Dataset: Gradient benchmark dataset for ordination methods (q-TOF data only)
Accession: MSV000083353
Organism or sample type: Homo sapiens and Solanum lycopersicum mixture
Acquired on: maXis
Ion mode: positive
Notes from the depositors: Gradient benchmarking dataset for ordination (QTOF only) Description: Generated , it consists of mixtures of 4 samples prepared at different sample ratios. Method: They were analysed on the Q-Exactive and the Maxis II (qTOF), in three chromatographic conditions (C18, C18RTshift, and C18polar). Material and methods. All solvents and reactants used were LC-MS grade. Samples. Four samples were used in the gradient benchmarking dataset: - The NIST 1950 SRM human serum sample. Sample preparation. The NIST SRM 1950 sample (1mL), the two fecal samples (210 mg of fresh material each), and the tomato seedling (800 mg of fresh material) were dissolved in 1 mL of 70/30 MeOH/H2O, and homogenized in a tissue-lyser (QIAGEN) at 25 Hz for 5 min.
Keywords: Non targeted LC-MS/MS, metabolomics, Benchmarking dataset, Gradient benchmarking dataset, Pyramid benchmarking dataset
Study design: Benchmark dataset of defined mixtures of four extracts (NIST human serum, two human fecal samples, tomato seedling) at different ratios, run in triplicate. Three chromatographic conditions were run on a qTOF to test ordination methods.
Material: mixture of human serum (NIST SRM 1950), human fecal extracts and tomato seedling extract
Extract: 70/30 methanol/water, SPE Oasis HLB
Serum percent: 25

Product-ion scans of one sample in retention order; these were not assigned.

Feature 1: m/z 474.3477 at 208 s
       m/z       Int.
---------------------
   149.095       17.4
   161.132       32.1
   255.210       28.2
   273.221      100.0
   274.224       21.5
   385.310       26.6
   396.326       15.9
   414.336       99.0
   415.340       27.1
   456.347       11.8

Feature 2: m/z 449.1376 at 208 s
       m/z       Int.
---------------------
    86.056        8.7
   258.033       13.0
   259.035        6.3
   286.027      100.0
   287.027       17.1
   288.024       30.4
   318.052       16.8
   319.057        8.2
   320.052        6.6
   415.322        5.6

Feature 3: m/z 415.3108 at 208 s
       m/z       Int.
---------------------
   147.116       15.7
   159.115       10.1
   161.132       68.6
   173.131       10.6
   255.210       58.0
   256.215       11.7
   273.221      100.0
   274.225       18.1
   398.343       69.8
   399.345       18.8

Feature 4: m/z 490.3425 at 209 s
       m/z       Int.
---------------------
   161.131        8.6
   255.210       33.7
   273.221       49.6
   274.224        9.6
   383.294       29.1
   412.320       31.9
   413.323        9.7
   430.331      100.0
   431.334       28.1
   472.342       15.1

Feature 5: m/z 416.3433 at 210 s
       m/z       Int.
---------------------
   147.116       17.7
   159.116       12.1
   161.132       99.0
   162.134       12.2
   255.210       74.4
   256.214       14.6
   273.221      100.0
   274.224       20.1
   398.341       89.2
   399.343       27.1

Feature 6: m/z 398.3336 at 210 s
       m/z       Int.
---------------------
    98.095      100.0

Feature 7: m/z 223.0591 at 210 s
       m/z       Int.
---------------------
   155.020       15.0
   162.972       25.8
   169.034       19.4
   191.001       72.7
   196.975       19.7
   207.030      100.0
   208.030       27.3
   209.011       95.7
   210.008       33.6
   214.992       15.5

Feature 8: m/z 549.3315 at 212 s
       m/z       Int.
---------------------
   245.166       11.5
   257.164       31.3
   258.168        7.8
   285.162       18.5
   299.176       33.3
   300.182       87.0
   301.188       17.4
   424.260      100.0
   425.264       36.1
   547.359        8.1

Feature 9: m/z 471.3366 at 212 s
       m/z       Int.
---------------------
   145.100       17.4
   147.117       14.4
   149.096       25.2
   161.132       36.5
   175.147       15.7
   255.211       24.7
   273.221       94.4
   385.308       30.2
   396.325       16.6
   414.335      100.0

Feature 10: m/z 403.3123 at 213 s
       m/z       Int.
---------------------
    98.095        3.2
   147.114        2.5
   400.356       71.8
   401.360      100.0

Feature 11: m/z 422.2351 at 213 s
       m/z       Int.
---------------------
   108.078        5.6
   130.063      100.0
   131.066        9.4
   150.088        3.1
   168.101       34.4
   180.101       28.6
   286.026       16.6
   287.031        4.4
   288.023        5.8
   293.187        5.6

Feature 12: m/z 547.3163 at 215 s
       m/z       Int.
---------------------
   255.149       35.0
   256.152        5.9
   271.145        2.4
   362.222        2.5
   422.244      100.0
   423.247       28.6
   424.252        4.6

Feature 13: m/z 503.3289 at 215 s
       m/z       Int.
---------------------
   241.172        2.5
   255.185      100.0
   256.191       41.5
   257.197        7.1
   273.219        3.4
   378.258        4.5
   379.262       12.0
   380.267        9.5
   444.309        3.5

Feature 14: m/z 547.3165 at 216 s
       m/z       Int.
---------------------
   255.149       41.8
   256.152        6.4
   271.143        2.6
   362.223        3.1
   422.243      100.0
   423.247       27.9
   424.249        3.8

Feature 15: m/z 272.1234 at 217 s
       m/z       Int.
---------------------
   115.052       61.6
   135.043       60.1
   143.048       34.0
   159.046       10.6
   171.044       25.8
   173.060       15.7
   201.055      100.0
   202.057       21.3
   256.261        6.0
   272.125        8.1

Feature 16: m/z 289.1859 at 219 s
       m/z       Int.
---------------------
   199.083       36.8
   213.102       53.2
   228.125       71.1
   229.131       40.3
   243.147       91.7
   244.151       20.7
   257.165       36.1
   258.173      100.0
   259.140       37.6
   259.177       21.7

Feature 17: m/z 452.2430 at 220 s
       m/z       Int.
---------------------
   130.061        7.2
   132.078       13.5
   159.116        6.2
   160.076      100.0
   161.080       28.0
   161.132        5.8
   168.104       20.3
   180.102       16.2
   255.213        6.4
   271.209        8.0

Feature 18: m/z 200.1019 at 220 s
       m/z       Int.
---------------------
   106.066       11.5
   107.072       25.6
   108.041       12.4
   109.051      100.0
   110.051        4.7
   168.076        3.2
   181.088        4.4
   185.082        8.6
   186.088        3.2
   200.105       16.5

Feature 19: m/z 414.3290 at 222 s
       m/z       Int.
---------------------
   126.127       17.9
   161.132      100.0
   253.194       15.8
   255.211       20.3
   271.206       93.7
   272.207       21.7
   273.221       15.2
   396.326       66.9
   397.327       15.7
   398.339       24.1

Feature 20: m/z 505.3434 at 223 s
       m/z       Int.
---------------------
   241.167        6.9
   242.171        3.5
   255.186      100.0
   256.193       86.9
   257.196       17.8
   379.260        4.3
   380.270       15.8
   381.277       17.9
   382.275        9.0
   503.332        7.8

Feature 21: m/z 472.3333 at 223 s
       m/z       Int.
---------------------
   131.084       11.4
   149.095       17.7
   161.131       17.8
   271.205      100.0
   272.206       19.9
   383.293       16.0
   394.309       18.5
   412.318       64.5
   413.322       20.0
   414.330        8.8

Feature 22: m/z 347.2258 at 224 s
       m/z       Int.
---------------------
   149.071       55.3
   158.059       14.0
   159.067       14.7
   175.086      100.0
   192.064       20.8
   218.081       62.5
   221.093       49.9
   244.206       18.1
   270.187       14.5
   287.212       32.3

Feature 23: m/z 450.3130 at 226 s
       m/z       Int.
---------------------
   147.115       30.1
   158.080       32.1
   161.132       32.9
   175.148       45.0
   201.163       63.0
   211.147       27.2
   215.180       34.8
   321.256       47.7
   339.268      100.0
   414.300       95.7

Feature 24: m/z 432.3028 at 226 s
       m/z       Int.
---------------------
   159.115       24.7
   161.130       42.3
   162.135       22.3
   201.162       43.4
   215.178       22.7
   321.260       27.7
   339.267       44.2
   412.357       31.5
   414.299       22.3
   430.369      100.0

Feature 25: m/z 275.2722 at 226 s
       m/z       Int.
---------------------
    88.071       25.9
    91.046        7.8
   102.091       32.9
   106.086       41.3
   137.061       10.5
   212.234        8.6
   230.250       17.6
   231.252        7.9
   256.262      100.0
   257.263       16.0

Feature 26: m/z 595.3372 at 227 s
       m/z       Int.
---------------------
   124.074        3.7
   126.088        2.4
   180.101      100.0
   181.103       10.2
   303.170       15.7
   304.175        4.4
   305.185        2.6
   345.181        4.1
   470.264        7.0
   471.264        2.3

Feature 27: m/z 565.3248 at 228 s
       m/z       Int.
---------------------
   122.093       23.7
   150.094       33.6
   180.102       82.0
   181.102       17.9
   245.167       28.0
   273.160       33.6
   275.175       24.8
   291.170      100.0
   292.175       20.2
   420.227       31.6

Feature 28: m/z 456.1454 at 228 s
       m/z       Int.
---------------------
   147.119        3.9
   206.081        6.0
   207.090        4.1
   263.080      100.0
   264.081       17.4
   281.091       27.3
   282.094        6.5
   291.073        6.6
   309.084       21.6
   310.089        5.7

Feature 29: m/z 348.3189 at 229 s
       m/z       Int.
---------------------
    91.053       49.9
    92.055        7.0
   107.044        5.9
   119.086        7.2
   175.086       12.0
   204.103        5.5
   218.081       12.3
   256.263      100.0
   257.271        8.2
   287.207        9.8

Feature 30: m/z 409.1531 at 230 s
       m/z       Int.
---------------------
   105.071       33.6
   136.071       85.4
   174.138       28.6
   175.102       29.8
   176.150       29.5
   213.167       28.9
   289.102      100.0
   290.112       51.8
   339.232       36.6
   357.235       28.0

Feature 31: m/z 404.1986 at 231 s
       m/z       Int.
---------------------
    93.066       17.9
   105.068      100.0
   106.071       11.0
   119.081       10.9
   121.065       59.0
   173.132       13.5
   247.931       10.5
   254.203       10.0
   255.216       10.5
   401.357       14.2

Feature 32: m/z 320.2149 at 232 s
       m/z       Int.
---------------------
   121.090       21.5
   123.042       12.1
   180.100      100.0
   181.105       19.7
   203.082        9.5
   206.048       31.0
   224.060       40.5
   240.058       10.8
   242.068       51.0
   243.073       10.8

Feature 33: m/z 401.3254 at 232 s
       m/z       Int.
---------------------
   105.067       53.7
   107.082       58.5
   119.082       52.1
   133.968       93.6
   145.099       99.0
   159.115       82.3
   161.131      100.0
   199.147       55.6
   381.312       55.3
   399.349       97.4

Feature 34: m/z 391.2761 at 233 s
       m/z       Int.
---------------------
   147.116       19.8
   159.117       19.5
   161.133       17.9
   199.147       20.2
   201.163       25.5
   213.163       20.7
   215.179      100.0
   309.259       27.1
   327.269       40.6
   355.264       25.5

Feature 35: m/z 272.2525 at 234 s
       m/z       Int.
---------------------
    86.061       16.7
   102.052       12.7
   104.069      100.0
   119.084       11.2
   135.045       17.1
   143.047       21.4
   201.059       12.2
   254.251       36.3
   255.243       11.2
   256.265       22.3

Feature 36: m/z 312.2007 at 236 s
       m/z       Int.
---------------------
   110.071        7.0
   111.084        6.0
   159.122        6.8
   172.099        7.8
   187.122      100.0
   188.125       12.1
   212.094        7.0
   250.110        6.2
   295.115       11.2
   296.116       15.0

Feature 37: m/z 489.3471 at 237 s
       m/z       Int.
---------------------
   159.115       19.9
   177.163       36.0
   187.147       40.4
   189.164       75.4
   201.164       72.8
   205.158      100.0
   207.173       22.8
   219.173       50.6
   407.329       54.6
   425.341       23.6

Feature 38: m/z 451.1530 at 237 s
       m/z       Int.
---------------------
    86.057       49.8
   176.031       59.1
   208.059       64.7
   260.048       43.6
   270.032       29.6
   288.042      100.0
   316.073       42.8
   334.083       59.3
   336.081       28.6
   419.138       43.8

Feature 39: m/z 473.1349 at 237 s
       m/z       Int.
---------------------
   119.083       27.9
   175.146       44.9
   177.161       31.1
   187.146       40.8
   189.162       46.1
   201.163       74.6
   203.145       32.5
   205.157      100.0
   219.174       42.8
   407.329       32.3

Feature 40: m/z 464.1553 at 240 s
       m/z       Int.
---------------------
   201.082       27.3
   254.109       18.7
   256.126       23.6
   270.139      100.0
   271.145       24.5
   282.140       49.1
   296.155       43.6
   297.163       31.5
   298.169       11.9
   386.186       34.5

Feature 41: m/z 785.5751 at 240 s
       m/z       Int.
---------------------
   327.272       19.8
   337.249       10.9
   339.266       14.7
   355.262       39.8
   356.294       25.2
   357.279      100.0
   358.283       22.4
   373.274       34.4
   374.278       15.6
   391.287       14.5

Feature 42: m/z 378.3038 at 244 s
       m/z       Int.
---------------------
    95.059        8.6
   122.083        6.3
   137.058        3.6
   303.277        5.6
   305.295      100.0
   306.296       19.5
   332.305       48.7
   333.300        5.4
   334.320       10.8
   378.309       27.9

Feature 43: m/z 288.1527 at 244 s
       m/z       Int.
---------------------
   135.042      100.0
   136.043        6.9
   138.090       24.6
   152.107        9.0
   156.983        4.3
   161.061        5.6
   213.167        3.8
   216.933        3.5

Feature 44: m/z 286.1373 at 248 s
       m/z       Int.
---------------------
   115.053       20.0
   135.043       24.3
   143.048       22.3
   151.098        2.7
   159.044        5.5
   171.044       21.8
   172.048        2.5
   173.059        8.2
   201.054      100.0
   202.058       13.9

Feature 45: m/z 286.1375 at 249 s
       m/z       Int.
---------------------
   115.053       25.1
   135.043       28.4
   143.048       25.6
   151.098        3.3
   159.043        6.3
   171.043       24.3
   172.047        2.9
   173.059        9.6
   201.054      100.0
   202.057       12.9

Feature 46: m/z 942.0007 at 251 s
       m/z       Int.
---------------------
   290.083       54.6
   359.141       16.1
   359.228       19.6
   387.134       82.8
   398.209       19.6
   472.221       50.3
   500.217      100.0
   501.223       30.6
   613.301       38.2
   614.307       23.3

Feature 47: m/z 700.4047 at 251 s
       m/z       Int.
---------------------
   155.069        7.3
   308.124      100.0
   309.127       13.3
   398.240       58.3
   399.250       13.2
   415.285       15.3
   416.282        7.6
   562.257        8.6
   563.250        7.4
   622.019        8.8

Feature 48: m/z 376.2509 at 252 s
       m/z       Int.
---------------------
   147.117       36.8
   161.132       24.7
   208.145       24.3
   209.129       70.7
   218.130       31.4
   275.175       35.9
   292.202       73.6
   293.186       36.8
   302.186      100.0
   357.278       26.1

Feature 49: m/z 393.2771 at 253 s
       m/z       Int.
---------------------
   109.101        7.4
   149.024        8.7
   209.129       13.3
   275.173        8.9
   292.202        5.4
   293.192       14.2
   294.190        8.1
   302.183        9.1
   376.262      100.0
   377.258       14.5

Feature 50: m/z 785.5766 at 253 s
       m/z       Int.
---------------------
   135.115        4.4
   207.138        2.8
   215.180        3.1
   221.152        4.3
   339.268       17.4
   340.268        5.4
   357.278      100.0
   358.283       23.1
   359.285        3.3
   375.290        7.6

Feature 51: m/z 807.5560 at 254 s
       m/z       Int.
---------------------
   155.068        3.4
   411.250       17.1
   412.253       10.4
   413.268        6.2
   415.164        3.3
   415.207        3.0
   415.283      100.0
   416.286       15.6
   417.288        4.9
   419.181        2.7

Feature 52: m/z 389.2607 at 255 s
       m/z       Int.
---------------------
   107.084       23.0
   119.085       17.8
   145.099       22.9
   159.118       28.6
   201.164       26.0
   215.179      100.0
   309.256       24.6
   325.254       65.3
   335.238       18.5
   353.246       29.9

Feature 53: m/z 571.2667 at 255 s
       m/z       Int.
---------------------
   135.043        6.5
   145.059        3.1
   201.054       56.3
   202.056       10.5
   286.144      100.0
   287.149       19.7
   489.346        2.0

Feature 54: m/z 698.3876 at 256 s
       m/z       Int.
---------------------
   287.197        4.0
   307.189        4.7
   308.065        2.6
   308.126       63.8
   309.127       10.5
   310.126        2.2
   413.265      100.0
   414.269       27.0
   415.269        3.9
   431.270        2.8

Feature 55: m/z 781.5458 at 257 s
       m/z       Int.
---------------------
   309.257       62.9
   310.261       15.2
   337.252       23.0
   338.255        6.2
   355.263       95.2
   356.266       22.9
   373.273      100.0
   374.277       27.4
   391.284       37.3
   392.287       10.5

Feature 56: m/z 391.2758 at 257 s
       m/z       Int.
---------------------
   145.100       57.1
   149.132       20.9
   199.148       29.7
   201.163       23.9
   213.163       22.0
   215.179       25.0
   309.257      100.0
   310.261       20.9
   337.252       20.9
   355.263       43.8

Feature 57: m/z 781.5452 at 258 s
       m/z       Int.
---------------------
   309.257       66.9
   310.260       17.0
   337.251       26.2
   338.255        5.6
   355.263      100.0
   356.267       23.5
   373.273       92.1
   374.277       25.5
   391.284       28.3
   392.287        7.5

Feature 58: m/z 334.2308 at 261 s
       m/z       Int.
---------------------
    86.094       49.2
   107.046        8.9
   112.074       26.1
   123.043      100.0
   124.047        8.9
   149.057        8.1
   154.119        9.7
   156.142        4.1
   163.075        7.1
   224.200       10.8

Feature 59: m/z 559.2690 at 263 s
       m/z       Int.
---------------------
   192.102       35.3
   201.052       55.8
   273.221       36.6
   298.147       68.9
   324.160       36.4
   326.135       55.6
   361.107       56.2
   474.190      100.0
   475.192       34.3
   500.373       69.6

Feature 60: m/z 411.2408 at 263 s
       m/z       Int.
---------------------
   133.102       22.5
   145.101       28.6
   167.093      100.0
   185.132       24.6
   189.127       34.0
   263.168       30.3
   318.281       80.0
   319.283       37.4
   350.306       58.6
   395.291       38.9

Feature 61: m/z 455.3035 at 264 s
       m/z       Int.
---------------------
   109.095       11.8
   145.102       11.8
   165.090      100.0
   166.093       11.8
   175.145       12.0
   255.212       10.9
   281.227       10.9
   413.268       35.1
   414.274       18.1
   427.214       15.4

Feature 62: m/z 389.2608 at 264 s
       m/z       Int.
---------------------
   145.101       45.5
   147.116      100.0
   197.131       24.5
   199.148       37.5
   211.148       21.3
   213.164       40.9
   307.242       30.2
   325.252       91.1
   335.236       20.6
   353.248       27.1

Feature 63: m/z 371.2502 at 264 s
       m/z       Int.
---------------------
   145.100       46.9
   147.115      100.0
   159.116       20.3
   197.131       29.2
   199.147       46.5
   211.148       21.8
   213.163       26.5
   268.264       28.7
   307.240       21.0
   325.252       47.3

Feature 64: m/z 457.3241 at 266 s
       m/z       Int.
---------------------
   107.086       12.2
   135.115       11.3
   137.054       12.2
   147.115       14.4
   165.091      100.0
   166.095       13.7
   187.148       11.2
   189.169       11.6
   285.242       27.2
   455.318       22.4

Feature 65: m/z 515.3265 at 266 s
       m/z       Int.
---------------------
   131.079       25.3
   147.111       36.1
   161.096       21.5
   196.077       20.9
   216.087       23.1
   445.225       39.9
   471.306       21.1
   497.325      100.0
   512.327       21.1
   513.347       59.6

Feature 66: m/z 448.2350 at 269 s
       m/z       Int.
---------------------
   149.096        6.7
   190.960        6.7
   195.003       23.4
   285.242       63.5
   286.244        6.9
   325.246       10.1
   387.192       21.3
   405.202      100.0
   421.170       11.8
   439.175       10.5

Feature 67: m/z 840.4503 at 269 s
       m/z       Int.
---------------------
   285.243      100.0
   286.247       16.2
   365.213        6.4
   405.199       76.0
   406.204        8.1
   408.255        8.1
   426.256        7.5
   437.188       15.1
   448.243       43.8
   449.249       18.8

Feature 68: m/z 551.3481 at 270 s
       m/z       Int.
---------------------
   136.109       34.0
   137.116        9.9
   165.090       12.0
   180.102      100.0
   181.102       19.8
   259.182        9.9
   300.185       14.8
   549.305        9.6
   549.371        9.1
   551.351       10.0

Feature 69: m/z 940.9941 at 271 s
       m/z       Int.
---------------------
   129.101       10.0
   181.098        7.8
   187.107      100.0
   188.109        8.0
   209.089       22.3
   298.136       12.1
   316.159        8.6
   481.281        7.6
   499.284        7.3
   503.373       11.8

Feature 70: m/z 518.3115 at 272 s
       m/z       Int.
---------------------
    86.093        5.3
   145.100        3.1
   184.073      100.0
   185.079        5.0
   255.121        3.2
   447.231        3.4
   515.338        5.5
   515.370       13.2
   516.336        3.7
   516.383        4.9

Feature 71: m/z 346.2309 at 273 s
       m/z       Int.
---------------------
   107.047        7.9
   123.043      100.0
   124.045        6.0
   131.049        8.4
   147.080        5.4
   149.058       10.0
   163.077        9.0
   171.080        7.0
   273.146        6.0
   346.236       38.4

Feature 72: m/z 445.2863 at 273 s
       m/z       Int.
---------------------
   165.126       30.4
   173.096       30.9
   227.142       22.0
   265.158       30.7
   283.168       36.8
   301.180       22.8
   331.226       23.6
   409.273       44.9
   427.282      100.0
   428.289       21.1

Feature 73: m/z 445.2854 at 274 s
       m/z       Int.
---------------------
   109.063       23.9
   165.126       26.2
   173.094       30.3
   183.117       24.6
   227.143       36.9
   265.158       34.1
   331.225       31.0
   409.272       57.4
   427.284      100.0
   428.287       24.9

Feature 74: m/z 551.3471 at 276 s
       m/z       Int.
---------------------
   124.073        3.0
   136.111       56.7
   137.116        5.2
   180.102      100.0
   181.105       11.3
   259.181       35.5
   260.183        5.0
   300.186        3.3
   301.195        8.5
   426.275        8.7

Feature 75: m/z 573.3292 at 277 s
       m/z       Int.
---------------------
   146.058       27.4
   148.074       27.9
   202.084      100.0
   203.085       18.2
   238.252       12.8
   281.167       22.3
   315.168       90.5
   316.169       16.0
   327.172       47.0
   551.290       19.6

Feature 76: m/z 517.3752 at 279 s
       m/z       Int.
---------------------
   104.103        9.3
   146.980        8.9
   184.072       83.9
   264.269       14.6
   311.256        8.8
   487.377      100.0
   488.378       31.7
   489.369        7.4
   514.360        7.9
   515.367       41.6

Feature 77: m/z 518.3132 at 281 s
       m/z       Int.
---------------------
   104.105       10.7
   124.998        7.8
   184.073      100.0
   185.076        4.2
   258.112        3.7
   335.256        4.3
   487.374        2.1
   515.372        2.6

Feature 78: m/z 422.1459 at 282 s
       m/z       Int.
---------------------
   201.081        5.5
   242.107        6.9
   256.121        8.2
   270.140      100.0
   271.143       17.5
   284.155       27.2
   285.156        4.5
   342.159        9.4
   343.167        5.2
   344.176       15.3

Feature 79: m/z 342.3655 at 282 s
       m/z       Int.
---------------------
   115.022        7.5
   145.101        7.1
   184.205       25.4
   185.206        8.4
   186.219      100.0
   187.225       13.4
   200.204       14.4
   202.215       58.3
   203.227        8.0
   294.279        8.6

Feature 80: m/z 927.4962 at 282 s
       m/z       Int.
---------------------
   143.118       23.5
   187.107      100.0
   274.087       20.5
   343.141       16.9
   371.139       56.8
   456.231       17.5
   484.220       62.8
   485.226       23.8
   583.296       27.4
   912.526       17.1

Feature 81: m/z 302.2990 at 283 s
       m/z       Int.
---------------------
   102.088       26.3
   106.088       33.1
   129.101       21.5
   133.100       26.5
   170.981       20.7
   258.283       25.8
   284.295      100.0
   285.297       61.9

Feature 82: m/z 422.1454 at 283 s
       m/z       Int.
---------------------
   201.082        4.3
   242.108        6.2
   256.123        8.6
   257.130        3.4
   270.140      100.0
   271.144       16.5
   284.155       25.4
   285.158        4.4
   342.160        9.1
   344.177        9.7

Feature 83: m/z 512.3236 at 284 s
       m/z       Int.
---------------------
    86.094        3.3
   104.106       19.8
   124.999       11.6
   151.074        3.5
   184.072      100.0
   185.077        6.1
   258.111        4.6
   261.118        3.5
   327.139        3.7
   494.319        4.1

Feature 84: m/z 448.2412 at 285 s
       m/z       Int.
---------------------
   105.069       14.4
   116.068       14.5
   117.068       11.7
   131.084        9.6
   132.010      100.0
   145.098        9.3
   146.024        9.7
   192.032       16.3
   388.231       27.8
   402.245       21.0

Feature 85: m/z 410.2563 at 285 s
       m/z       Int.
---------------------
    84.080        3.2
    98.985        5.9
   164.071        3.3
   227.109        4.5
   231.172        3.3
   238.252      100.0
   239.253       18.9
   256.265       20.3
   257.268        5.6
   339.223       10.1

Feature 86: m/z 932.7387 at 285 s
       m/z       Int.
---------------------
   129.103       12.2
   187.107      100.0
   188.107       14.2
   209.094       14.9
   298.140        7.2
   299.258        6.9
   311.260        8.0
   316.147       10.2
   448.254       15.4
   501.362        7.5

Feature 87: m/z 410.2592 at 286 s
       m/z       Int.
---------------------
    96.078        5.3
   135.082        5.2
   155.007        6.7
   159.118        5.0
   177.092        5.2
   238.252      100.0
   239.253       17.1
   256.262       23.8
   339.221        9.2
   357.284        8.3

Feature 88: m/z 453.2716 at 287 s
       m/z       Int.
---------------------
   104.105        5.4
   137.057        8.6
   149.133        6.2
   177.087       10.2
   237.220        9.7
   280.263       26.3
   311.257      100.0
   312.262       19.9
   357.278       12.8
   415.282        9.6

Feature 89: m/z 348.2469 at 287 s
       m/z       Int.
---------------------
    93.068        4.1
   107.044        4.8
   123.043      100.0
   124.045        7.1
   149.059       16.2
   161.095        4.3
   161.128        6.4
   163.075        8.4
   175.075        4.2
   275.163       15.8

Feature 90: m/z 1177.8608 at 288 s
       m/z       Int.
---------------------
   339.268        5.5
   357.279      100.0
   358.282       25.1
   359.285        3.0
   375.289       16.7
   376.292        4.3
   767.581        2.2
   785.592       11.4
   786.596        5.4

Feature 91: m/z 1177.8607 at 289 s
       m/z       Int.
---------------------
   339.268        6.0
   357.278      100.0
   358.281       24.7
   359.285        2.8
   375.289       15.4
   376.292        3.9
   767.582        2.1
   785.591        9.4
   786.595        4.6

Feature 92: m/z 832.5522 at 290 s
       m/z       Int.
---------------------
   216.063        4.6
   268.263        5.5
   299.258      100.0
   300.261       17.4
   357.280        2.3
   379.223        7.8
   422.266       21.6
   423.270        4.8
   440.276       63.2
   441.279       14.5

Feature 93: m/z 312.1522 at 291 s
       m/z       Int.
---------------------
   103.053        7.5
   131.048       12.2
   141.069       71.6
   142.072        6.8
   169.064      100.0
   170.068       11.7
   197.059       33.0
   199.075       27.5
   227.071       43.5
   228.073        6.6

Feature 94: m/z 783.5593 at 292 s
       m/z       Int.
---------------------
   319.241        4.2
   337.253       32.5
   338.255       11.0
   339.265        9.2
   355.262      100.0
   356.267       26.8
   357.279       89.5
   358.283       23.5
   373.272       42.3
   374.277        9.9

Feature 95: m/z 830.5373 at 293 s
       m/z       Int.
---------------------
   155.010        6.1
   216.064        5.4
   268.262        5.3
   299.258      100.0
   300.261       17.4
   379.227        6.4
   422.267       16.0
   423.271        3.7
   440.278       49.9
   441.279        9.7

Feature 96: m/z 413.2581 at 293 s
       m/z       Int.
---------------------
   119.083       28.3
   145.101       36.1
   147.116       72.6
   161.132       28.7
   209.085       29.7
   213.162       43.5
   215.179      100.0
   355.263       54.7
   357.273       28.0
   397.305       42.5

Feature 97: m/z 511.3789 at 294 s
       m/z       Int.
---------------------
   120.080       11.5
   137.105      100.0
   138.109       13.5
   162.113       14.5
   321.258       22.4
   339.269       23.4
   457.358       10.5
   475.369       44.8
   476.372       11.3
   493.378       18.5

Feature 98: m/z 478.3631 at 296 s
       m/z       Int.
---------------------
   104.106      100.0
   132.100       16.5
   149.096        7.1
   151.069        3.7
   165.090       29.7
   179.106        2.7
   189.133        8.7
   189.163        2.7
   205.123        5.6
   450.257        2.8

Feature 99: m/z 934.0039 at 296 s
       m/z       Int.
---------------------
   187.106       66.7
   274.086       15.5
   371.138       64.3
   372.143       16.8
   456.227       20.4
   484.221      100.0
   485.223       26.4
   597.304       52.5
   598.313       13.3
   737.369       14.8

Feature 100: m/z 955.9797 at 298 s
       m/z       Int.
---------------------
   183.153        5.1
   274.086       10.9
   334.141      100.0
   335.147       21.7
   371.136        9.7
   484.226        8.4
   485.227        7.0
   952.973        4.5
   953.501       12.5
   953.996       11.9
